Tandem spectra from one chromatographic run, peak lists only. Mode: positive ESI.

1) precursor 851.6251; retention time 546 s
108.083 258
115.075 253
117.090 999
171.115 112
175.131 642
204.152 438
233.175 710
234.173 129
262.195 218
271.201 150
291.213 295
307.264 123
349.254 181
367.273 112
407.310 131
522.699 143
808.007 239
849.574 230

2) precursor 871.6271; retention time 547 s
117.091 208
157.124 90
447.297 92
459.219 100
460.225 148
461.236 101
505.337 110
533.254 464
534.258 206
563.377 99
592.267 212
593.275 999
594.279 294
621.420 123
679.456 104
737.504 100
853.593 103
868.658 90

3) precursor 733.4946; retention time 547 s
75.045 46
87.045 46
157.122 72
206.141 71
215.164 56
233.175 43
235.152 42
337.106 117
371.230 48
505.336 63
689.453 47
690.448 43
729.495 79
730.525 72
731.016 418
731.515 304
731.580 47
733.490 999

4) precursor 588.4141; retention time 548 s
115.076 528
117.091 569
175.138 585
186.125 999
215.143 934
228.822 609
266.865 414
267.176 504
282.190 406
286.864 544
302.205 495
305.181 382
331.225 626
409.267 739
467.312 398
505.335 528
525.359 398
588.408 626

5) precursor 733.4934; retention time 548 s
81.031 88
99.080 97
113.134 57
115.075 80
117.092 197
121.099 91
132.108 66
137.108 63
157.121 120
273.188 60
337.113 222
371.240 79
421.230 88
729.502 72
730.484 113
731.011 133
731.515 462
733.486 999

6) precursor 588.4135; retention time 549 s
81.032 587
115.075 427
117.093 732
186.128 534
215.147 999
233.182 373
244.166 640
247.834 518
273.186 663
286.853 450
344.904 412
389.252 663
437.280 381
438.293 656
447.288 610
458.314 419
503.318 427
563.376 419

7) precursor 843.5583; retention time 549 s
87.044 185
117.089 46
157.127 40
203.131 64
229.143 45
337.103 62
365.135 42
369.912 35
820.550 62
821.063 52
839.602 39
840.891 67
841.079 344
841.244 57
841.481 35
841.582 509
841.913 133
843.558 999

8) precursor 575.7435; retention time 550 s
99.079 258
108.083 333
117.091 999
137.104 186
166.131 401
175.137 480
186.127 235
195.148 242
215.130 206
215.151 274
233.175 333
244.165 274
273.191 206
337.103 392
389.253 284
505.333 225
563.395 219
573.361 424

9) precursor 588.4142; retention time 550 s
87.043 410
99.078 555
117.085 691
157.103 538
157.121 376
186.119 452
244.166 999
273.193 521
313.205 410
387.239 691
389.260 708
447.295 683
496.333 922
505.340 632
525.349 435
545.377 410
545.971 367
563.381 418

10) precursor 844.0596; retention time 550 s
87.043 170
117.091 27
203.126 37
337.109 50
338.111 28
820.550 71
821.067 49
821.566 30
839.947 30
840.594 26
840.903 56
841.079 343
841.245 56
841.584 390
841.910 113
842.083 185
842.253 132
844.059 999

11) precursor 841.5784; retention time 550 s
81.031 78
87.044 733
145.086 70
175.133 110
183.138 76
203.125 105
338.101 82
791.532 75
792.038 70
798.057 99
820.551 223
821.050 254
821.563 125
838.581 70
838.608 67
839.116 113
839.648 74
841.583 999

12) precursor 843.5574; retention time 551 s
87.044 133
203.126 23
258.162 19
287.184 25
337.105 47
791.535 21
820.556 91
821.054 64
821.561 46
822.063 22
840.268 40
840.585 30
840.916 44
841.080 344
841.231 54
841.577 417
841.916 94
843.557 999

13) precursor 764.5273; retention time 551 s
87.044 145
99.079 90
101.097 56
117.089 69
175.130 73
233.173 79
267.173 88
305.872 61
313.206 88
389.252 67
496.333 73
563.374 77
679.456 78
737.502 59
762.188 83
762.536 210
762.875 172
764.530 999

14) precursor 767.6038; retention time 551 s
87.044 37
99.082 63
337.106 31
453.328 46
464.285 38
737.500 27
763.847 146
764.192 849
764.402 37
764.528 999
764.862 593
765.197 419
765.469 32
765.533 201
765.591 70
765.661 25
765.869 112
767.599 432

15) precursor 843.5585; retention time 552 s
87.044 113
99.079 28
203.130 27
287.189 25
337.102 54
820.554 61
821.064 28
821.556 22
839.616 30
839.919 30
840.600 27
840.901 59
841.083 319
841.239 46
841.583 402
841.669 23
841.918 68
843.557 999

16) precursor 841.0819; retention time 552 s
87.044 999
99.079 222
115.075 250
117.087 234
203.129 231
227.198 239
327.214 194
337.104 371
640.424 186
820.552 793
821.061 579
821.559 512
822.061 208
838.599 256
838.644 219
838.927 191
839.273 205
841.078 925

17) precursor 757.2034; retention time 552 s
87.044 546
117.090 999
175.131 763
186.121 440
215.147 614
247.830 417
305.870 534
344.899 349
409.269 404
438.285 472
447.298 485
467.314 485
496.329 673
496.832 356
525.351 424
679.468 537
680.455 424
737.497 582

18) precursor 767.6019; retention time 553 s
101.071 46
117.090 61
175.133 39
215.165 53
429.274 38
763.507 39
763.853 92
764.005 38
764.192 815
764.525 999
764.789 50
764.858 580
765.197 352
765.524 190
765.601 121
765.860 61
765.926 41
767.600 492

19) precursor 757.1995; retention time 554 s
87.042 672
99.079 999
101.095 463
115.076 513
117.091 908
157.122 460
175.131 823
186.124 450
233.174 541
325.215 782
389.250 597
409.267 440
438.287 788
447.297 506
496.833 491
505.336 443
554.367 571
737.504 466

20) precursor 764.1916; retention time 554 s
117.091 103
157.122 155
206.141 66
233.171 57
264.182 57
331.212 67
409.275 58
438.286 73
447.293 66
467.317 69
505.333 80
525.350 73
554.364 83
737.503 87
760.549 65
761.553 69
762.527 467
764.193 999

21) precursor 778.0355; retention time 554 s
87.044 217
99.079 299
117.089 151
157.122 78
200.095 80
200.123 97
207.125 78
207.834 116
233.174 99
234.172 93
293.707 92
337.098 80
399.169 80
700.483 105
775.048 112
775.565 278
776.061 141
778.036 999

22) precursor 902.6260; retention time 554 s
115.079 81
233.169 105
273.186 55
369.256 58
425.334 58
605.242 90
623.263 88
732.645 69
814.555 58
898.674 64
898.926 71
899.670 329
899.945 83
900.145 200
900.643 290
900.714 124
901.098 60
902.624 999

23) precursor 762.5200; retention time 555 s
117.093 222
157.122 238
175.134 360
206.143 248
215.148 166
305.877 154
307.264 144
389.249 210
409.269 162
438.291 206
467.312 160
503.311 150
505.340 158
679.456 234
739.506 170
760.028 308
760.542 282
762.515 999

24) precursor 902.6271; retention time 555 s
115.076 50
133.084 48
175.133 50
233.162 45
331.253 45
389.255 44
587.546 41
624.243 36
732.628 38
894.630 41
894.712 43
898.655 77
899.669 211
899.960 41
900.149 182
900.642 334
901.032 35
902.622 999

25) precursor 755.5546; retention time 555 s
87.044 469
99.082 717
101.095 344
117.092 999
157.119 475
175.133 713
233.175 559
244.168 401
267.172 382
291.217 414
325.219 427
438.286 479
467.309 758
467.817 443
505.337 398
525.351 382
583.393 456
679.465 360

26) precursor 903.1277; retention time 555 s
115.077 40
117.089 48
175.132 67
331.203 30
447.294 43
563.373 59
587.547 30
605.248 30
796.544 37
899.665 132
899.749 30
899.956 56
900.151 239
900.289 43
900.657 270
901.159 87
901.624 266
903.125 999

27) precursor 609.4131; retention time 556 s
87.044 93
117.090 73
175.136 51
186.121 47
215.158 51
258.146 55
267.177 50
273.191 52
286.864 48
364.907 63
371.238 60
389.248 52
424.393 56
445.273 50
583.420 54
594.436 54
607.461 48
609.413 999

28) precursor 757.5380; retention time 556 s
87.042 462
99.081 799
101.095 446
115.075 501
117.090 999
157.122 808
175.131 501
233.175 676
267.176 453
325.219 466
389.239 504
409.266 475
438.289 420
467.310 495
496.335 854
505.336 527
563.381 430
679.466 440

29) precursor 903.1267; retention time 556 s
117.090 61
175.133 24
233.174 29
244.164 31
563.382 25
737.502 28
899.277 25
899.626 48
899.965 34
900.146 181
900.279 23
900.654 221
901.145 124
901.274 23
901.475 22
901.552 39
901.618 162
903.125 999

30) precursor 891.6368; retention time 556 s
81.031 263
87.044 286
117.090 808
175.131 458
186.126 232
215.146 309
233.173 226
244.167 450
273.184 348
302.207 242
331.231 352
389.250 209
447.290 325
505.340 185
563.374 327
621.422 195
679.460 228
889.656 999

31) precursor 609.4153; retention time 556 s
81.032 41
99.081 27
117.089 139
156.099 30
180.122 27
215.149 27
270.190 27
273.185 37
331.207 33
371.233 29
373.154 31
390.263 38
429.321 28
440.110 26
445.178 38
609.416 999

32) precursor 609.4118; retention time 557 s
81.030 41
87.043 66
117.090 95
137.104 42
157.104 45
175.132 63
186.121 80
215.147 70
247.830 78
273.190 41
311.251 42
363.923 50
365.133 52
389.251 52
467.304 61
563.369 99
607.452 55
609.411 999

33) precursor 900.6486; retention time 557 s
117.090 340
166.132 135
175.133 273
215.140 131
233.176 156
389.250 131
447.278 197
505.348 131
563.388 213
677.453 138
679.458 131
796.544 156
841.924 308
842.264 161
897.655 289
898.674 221
899.144 216
900.646 999

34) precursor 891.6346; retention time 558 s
101.097 333
115.077 382
117.091 999
157.121 367
175.133 585
186.124 276
215.146 430
233.175 481
244.166 625
273.188 698
302.209 380
563.374 256
621.420 266
737.513 294
795.537 240
853.594 258
887.602 236
889.656 882

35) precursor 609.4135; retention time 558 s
81.031 55
99.080 42
117.091 26
175.130 57
186.122 46
233.174 53
247.834 52
273.696 31
286.855 52
325.215 29
389.255 37
408.266 30
423.362 27
496.308 27
545.357 42
563.374 37
607.768 28
609.415 999

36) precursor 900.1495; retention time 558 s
99.082 214
117.092 511
175.135 235
233.179 196
337.106 204
360.246 192
389.248 249
505.335 373
563.375 350
621.420 225
679.465 367
841.227 239
841.578 258
841.915 550
842.247 163
853.587 210
897.671 439
900.151 999

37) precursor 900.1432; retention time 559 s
87.045 90
115.074 93
117.091 168
175.135 79
233.176 92
447.293 84
505.336 143
563.378 159
621.422 116
679.460 179
735.482 72
737.505 123
795.545 86
841.918 115
842.249 74
892.639 75
897.666 162
900.147 999

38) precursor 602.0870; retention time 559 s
81.031 594
87.045 644
117.090 999
186.125 883
215.143 898
233.171 818
247.830 919
267.162 500
273.186 622
301.200 695
331.229 666
389.247 688
390.260 536
409.265 890
447.291 731
467.313 680
467.811 543
505.343 840

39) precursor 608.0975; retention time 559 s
117.089 596
175.135 349
186.123 584
233.174 313
240.281 349
244.162 740
247.828 596
273.169 325
273.198 421
286.865 445
325.221 319
380.251 373
389.255 999
438.292 475
447.300 500
505.334 319
563.376 331
602.751 559

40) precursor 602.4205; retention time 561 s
81.032 518
101.095 443
117.090 679
175.132 566
186.125 914
215.144 497
228.816 662
233.174 539
244.164 999
247.827 769
248.164 550
302.207 481
305.867 507
380.246 507
389.246 796
447.283 497
496.825 481
505.331 705

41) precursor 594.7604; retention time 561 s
81.031 239
99.078 210
101.096 258
108.085 999
117.091 857
118.093 306
137.106 808
157.121 223
166.125 338
175.132 467
186.123 317
195.803 196
215.152 435
233.176 290
309.320 196
310.308 301
447.291 242
505.332 226

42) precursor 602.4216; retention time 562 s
81.032 999
117.089 465
215.143 732
228.816 443
233.174 676
244.169 619
247.830 880
267.179 607
273.190 795
302.205 511
305.873 465
389.252 755
409.267 726
409.764 505
438.291 693
447.289 993
467.810 443
563.366 465

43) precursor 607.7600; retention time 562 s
99.079 339
115.081 666
117.092 392
157.106 547
175.131 410
186.124 309
215.148 529
247.828 999
267.177 351
273.184 321
389.247 613
438.286 422
447.298 731
448.288 434
496.326 410
505.333 749
564.381 488
604.428 619

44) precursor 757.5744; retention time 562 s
99.081 132
101.095 125
117.091 197
175.132 124
186.122 146
233.174 160
247.829 114
389.253 98
409.270 119
438.287 197
447.297 131
467.308 143
505.338 132
554.374 100
621.421 105
679.454 100
737.504 142
757.580 999

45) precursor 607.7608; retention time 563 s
81.032 657
117.088 379
175.126 394
185.117 368
186.125 999
244.168 605
247.828 526
248.161 463
267.181 347
313.199 410
409.771 579
447.289 363
448.291 389
466.318 342
496.830 358
505.341 400
561.364 421
604.413 405

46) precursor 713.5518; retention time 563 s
87.044 73
116.085 35
135.012 43
175.135 42
200.118 38
215.152 43
272.204 42
280.269 33
441.382 34
579.432 42
693.661 39
709.715 60
710.664 82
711.537 38
711.584 70
711.679 67
711.734 59
713.558 999

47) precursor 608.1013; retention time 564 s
87.044 375
108.085 362
186.125 524
228.815 418
233.175 481
247.827 849
267.176 731
313.198 524
344.904 350
363.916 425
371.241 437
409.268 362
438.295 500
447.287 861
505.330 543
563.376 999
605.379 618
605.417 387

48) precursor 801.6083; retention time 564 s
76.075 21
84.046 19
139.057 20
157.120 32
187.104 22
203.117 32
215.155 48
227.200 39
288.113 21
298.918 20
385.281 21
797.649 70
798.661 32
799.519 43
799.627 63
799.742 21
800.019 19
801.607 999

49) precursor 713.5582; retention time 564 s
99.084 46
115.071 46
117.091 77
175.135 42
185.133 47
203.108 37
262.250 43
349.253 38
365.147 35
367.144 45
447.294 58
710.620 37
710.674 70
711.535 43
711.564 50
711.617 41
711.671 72
713.553 999

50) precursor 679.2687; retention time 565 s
337.106 438
338.111 130
365.135 999
366.141 225
367.145 38
675.950 20
677.406 109

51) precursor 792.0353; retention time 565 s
99.080 144
115.074 68
157.122 168
175.133 111
206.140 92
227.197 215
232.148 69
233.177 68
244.175 76
264.181 67
295.186 86
487.323 67
768.513 75
788.538 131
789.063 365
789.551 206
790.065 139
792.036 999

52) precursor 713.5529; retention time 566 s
81.032 31
101.101 45
108.087 34
117.089 64
123.117 37
173.151 53
191.107 32
228.202 34
262.253 31
281.271 41
373.277 48
467.819 35
692.656 38
709.755 39
709.799 49
711.573 48
712.019 33
713.551 999

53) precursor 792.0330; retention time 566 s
81.032 99
99.079 184
115.076 119
157.122 441
177.119 128
227.194 195
233.179 106
337.097 93
689.443 108
764.856 110
768.535 158
768.848 93
769.028 244
788.565 97
789.051 378
789.559 523
790.046 179
792.041 999

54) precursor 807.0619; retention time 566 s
81.030 63
157.123 56
175.129 60
244.169 49
258.163 73
264.185 50
353.232 55
380.270 96
802.606 51
803.499 55
803.556 72
803.612 174
804.081 173
804.600 188
805.096 60
805.317 60
805.535 147
807.058 999

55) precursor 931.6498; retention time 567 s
99.079 58
117.089 51
175.138 56
225.218 35
233.179 35
387.261 40
542.510 34
679.461 53
737.523 39
880.271 74
880.612 33
880.948 62
881.650 36
923.653 35
928.731 35
929.185 139
929.680 186
931.649 999

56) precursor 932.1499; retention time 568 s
87.043 38
100.083 33
175.136 30
186.125 35
337.100 32
387.276 41
621.417 35
679.459 38
737.503 47
880.618 57
880.950 58
881.294 29
928.150 29
929.164 209
929.670 172
930.186 118
930.639 235
932.148 999

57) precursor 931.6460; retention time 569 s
87.046 28
117.090 54
159.137 17
175.133 32
233.174 32
387.267 20
603.402 17
679.470 38
737.501 18
880.271 30
880.602 33
881.284 24
928.156 34
928.661 51
929.171 205
929.584 18
929.676 236
931.649 999

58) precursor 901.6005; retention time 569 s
87.044 145
203.127 35
229.142 24
841.589 23
841.925 38
842.253 52
842.589 29
843.261 31
878.596 70
879.097 57
879.606 24
880.102 31
897.642 40
899.117 229
899.259 45
899.625 311
899.956 29
901.600 999

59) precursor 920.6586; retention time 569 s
81.032 295
99.081 406
117.090 999
175.132 677
233.175 679
244.166 285
273.189 440
291.216 260
302.210 406
447.300 427
505.339 500
563.389 258
619.397 271
737.491 282
916.631 293
917.113 306
917.650 387
918.632 285

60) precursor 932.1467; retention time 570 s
117.091 30
175.134 29
244.162 18
389.254 22
505.342 25
563.369 18
621.424 23
679.459 28
737.513 16
795.540 24
880.932 24
928.166 21
928.651 24
929.167 212
929.671 142
930.171 118
930.643 219
932.147 999

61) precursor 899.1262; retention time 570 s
87.045 736
203.128 169
287.181 135
417.245 185
735.464 124
815.041 152
841.579 408
841.919 387
842.240 291
842.589 187
849.580 148
855.583 122
878.588 404
879.100 284
879.594 308
896.661 230
897.146 286
899.117 999

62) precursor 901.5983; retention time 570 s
87.045 142
117.091 46
200.118 23
814.541 29
841.572 22
841.922 29
842.245 50
842.587 24
878.577 47
879.099 49
879.596 35
897.623 24
898.958 29
899.121 312
899.492 20
899.621 341
899.955 30
901.599 999

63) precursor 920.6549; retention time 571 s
99.082 367
101.095 321
115.075 428
117.092 973
175.132 999
186.124 352
215.145 335
233.178 410
244.167 340
273.187 373
302.208 367
447.290 512
563.376 321
621.418 352
679.459 458
737.506 340
795.537 283
917.116 379

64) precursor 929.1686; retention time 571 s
81.030 111
99.082 206
117.089 302
175.133 231
331.213 119
389.249 149
447.299 125
505.327 268
563.384 271
621.420 342
679.467 250
680.466 135
737.503 268
795.551 231
853.574 198
854.591 112
927.194 237
929.171 999

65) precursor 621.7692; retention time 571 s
81.031 326
87.043 227
117.091 464
186.129 202
215.146 154
233.176 159
244.166 257
247.835 212
248.172 135
273.190 159
409.271 304
429.281 140
438.284 137
447.292 297
503.315 150
618.377 134
619.367 999
619.435 466

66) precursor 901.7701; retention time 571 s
87.060 84
99.100 25
117.113 42
258.213 27
316.267 29
337.166 25
814.690 26
842.075 63
842.412 29
842.744 36
878.764 67
879.269 70
879.759 33
898.812 43
899.106 39
899.289 290
899.791 338
901.770 999

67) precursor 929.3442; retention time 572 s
99.101 96
117.113 211
175.165 164
233.217 149
273.239 147
331.272 125
389.353 97
447.376 116
505.419 146
563.489 162
621.533 172
679.595 251
680.593 145
737.648 229
795.692 156
796.712 104
853.739 128
929.344 999

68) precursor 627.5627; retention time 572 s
87.060 403
99.098 610
117.112 999
175.168 423
186.161 557
190.941 432
215.186 480
244.216 864
247.870 764
267.226 648
273.237 730
389.324 413
438.383 437
447.379 768
505.430 485
563.485 504
621.547 471
625.622 615

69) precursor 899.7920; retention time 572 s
87.060 955
99.099 113
117.110 127
175.168 122
337.165 113
815.181 159
816.206 117
841.737 240
842.074 287
842.410 277
842.750 154
878.758 495
879.277 311
879.771 117
896.808 262
897.307 242
897.806 235
899.793 999

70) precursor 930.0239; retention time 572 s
117.135 67
157.181 67
175.199 101
331.354 73
389.400 149
505.535 71
506.524 85
563.586 74
621.654 215
679.713 179
737.784 135
795.847 134
853.906 96
921.519 75
927.041 85
927.538 96
928.034 64
930.026 999

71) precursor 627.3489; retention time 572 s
81.062 340
117.134 823
175.198 294
186.196 548
190.977 354
215.227 351
233.264 999
247.922 412
267.284 612
286.966 344
302.328 322
380.393 380
389.396 605
447.467 963
505.525 537
621.661 662
622.662 330
625.746 555

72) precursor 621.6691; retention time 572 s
81.061 341
108.126 284
117.136 470
175.198 371
186.195 378
215.228 346
244.259 309
247.924 332
248.256 286
351.356 280
389.400 490
438.453 369
447.460 291
467.488 330
505.527 406
618.983 328
619.603 999
619.679 360

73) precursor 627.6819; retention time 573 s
81.062 834
117.135 872
186.195 604
215.227 784
244.260 760
247.923 999
248.259 401
267.278 707
273.290 416
325.341 451
429.450 380
447.465 669
467.485 383
496.520 631
505.525 704
563.593 416
621.661 699
625.744 533

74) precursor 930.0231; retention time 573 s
99.117 109
117.133 104
175.200 166
233.264 98
313.320 86
389.407 124
447.460 138
505.525 131
563.587 241
564.593 115
621.658 194
679.717 203
737.785 238
738.786 91
795.852 248
853.912 154
927.544 112
930.026 999

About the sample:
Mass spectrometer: maXis
Study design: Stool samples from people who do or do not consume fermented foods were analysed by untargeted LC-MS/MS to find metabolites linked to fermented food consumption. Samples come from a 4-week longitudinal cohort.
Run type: blank
Project: Danone fermentation study
Accession: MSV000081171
